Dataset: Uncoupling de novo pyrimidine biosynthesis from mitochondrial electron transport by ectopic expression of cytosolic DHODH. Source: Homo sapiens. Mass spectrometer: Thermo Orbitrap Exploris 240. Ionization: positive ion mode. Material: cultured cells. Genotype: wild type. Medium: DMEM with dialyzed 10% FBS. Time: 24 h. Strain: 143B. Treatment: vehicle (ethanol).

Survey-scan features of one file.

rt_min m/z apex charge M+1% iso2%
15.40 176.971 2.8e6 - - -
15.48 100.076 2.7e6 - - -
15.59 74.096 3.7e6 - - -
15.70 128.954 1.8e6 - - -
15.70 198.953 1.3e6 - - -
15.73 220.935 1.5e6 - - -
15.75 171.113 1.4e6 - - -
15.76 234.918 3.8e6 - - -
15.76 168.946 2.3e6 - - -
15.76 146.165 2.3e6 - - -
15.76 62.982 2.2e6 - - -
15.84 220.935 1.7e6 - - -
15.84 198.953 1.6e6 - - -
15.87 242.917 1.4e6 - - -
15.94 100.076 2.7e6 - - -
16.03 74.096 4.0e6 - - -
16.03 220.935 1.9e6 - - -
16.12 100.076 2.8e6 1 6 -
16.12 198.953 2.2e6 - - -
16.19 100.076 2.8e6 1 6 -
16.28 74.096 4.1e6 - - -
16.28 194.085 1.4e6 - - -
16.30 171.113 1.5e6 - - -
16.31 198.953 2.3e6 - - -
16.34 100.076 2.9e6 - - -
16.41 74.096 4.0e6 - - -
16.41 198.953 2.4e6 - - -
16.44 194.085 1.7e6 - - -
16.47 100.076 2.8e6 - - -
16.53 194.085 1.7e6 - - -
16.66 100.076 2.8e6 - - -
16.66 198.953 2.3e6 - - -
16.67 74.096 4.3e6 - - -
16.67 194.084 1.9e6 - - -
16.73 176.971 7.0e6 1 1 -
16.75 212.095 1.1e7 - - -
16.77 352.935 2.6e6 1 3 3
16.77 374.917 1.5e6 - - -
16.80 74.096 4.0e6 - - -
16.81 194.084 1.8e6 - - -
16.84 171.113 1.5e6 - - -
16.94 100.076 2.8e6 - - -
17.05 212.095 1.1e7 - - -
17.05 74.096 3.9e6 1 5 -
17.05 100.076 2.7e6 - - -
17.08 74.096 4.1e6 1 5 -
17.08 194.084 1.9e6 - - -
17.19 176.971 4.9e6 - - -
17.19 194.085 1.8e6 - - -
17.19 171.113 1.5e6 - - -
17.20 74.096 4.1e6 - - -
17.22 74.096 4.3e6 - - -
17.28 176.971 4.1e6 - - -
17.28 100.076 2.8e6 - - -
17.31 74.096 4.5e6 - - -
17.33 220.935 1.3e6 - - -
17.50 276.196 5.8e6 1 18 2
17.50 339.264 1.8e6 1 21 3
17.69 100.076 2.7e6 - - -
17.70 208.170 1.8e6 - - -
17.83 171.113 1.4e6 - - -
17.88 100.076 2.5e6 - - -
18.00 168.946 4.9e6 - - -
18.00 234.918 3.4e6 - - -
18.00 274.910 2.0e6 - - -
18.00 171.113 1.4e6 - - -
18.00 146.165 1.4e6 1 7 -
18.02 100.076 2.5e6 - - -
18.21 100.076 2.5e6 - - -
18.35 100.076 2.3e6 - - -
18.40 100.076 2.3e6 - - -
18.53 100.076 2.3e6 - - -
18.70 100.076 2.2e6 - - -
18.88 212.095 1.9e6 - - -
19.18 100.076 2.4e6 - - -
19.32 100.076 2.5e6 - - -
19.76 100.076 2.5e6 - - -
19.84 100.076 2.7e6 - - -
19.89 100.076 2.5e6 - - -
20.36 100.076 2.6e6 - - -
20.40 100.076 2.5e6 - - -
20.77 100.076 2.5e6 - - -
21.26 100.076 2.6e6 - - -
21.65 100.076 2.6e6 - - -
21.84 100.076 2.6e6 - - -
22.18 100.076 2.4e6 - - -
22.24 212.095 1.9e6 - - -
22.34 100.076 2.5e6 - - -
22.37 100.076 2.5e6 - - -
22.55 100.076 2.5e6 - - -
22.68 100.076 2.6e6 - - -
22.71 100.076 2.5e6 - - -
22.83 100.076 2.6e6 - - -
22.90 212.095 2.4e6 - - -
22.92 100.076 2.5e6 - - -
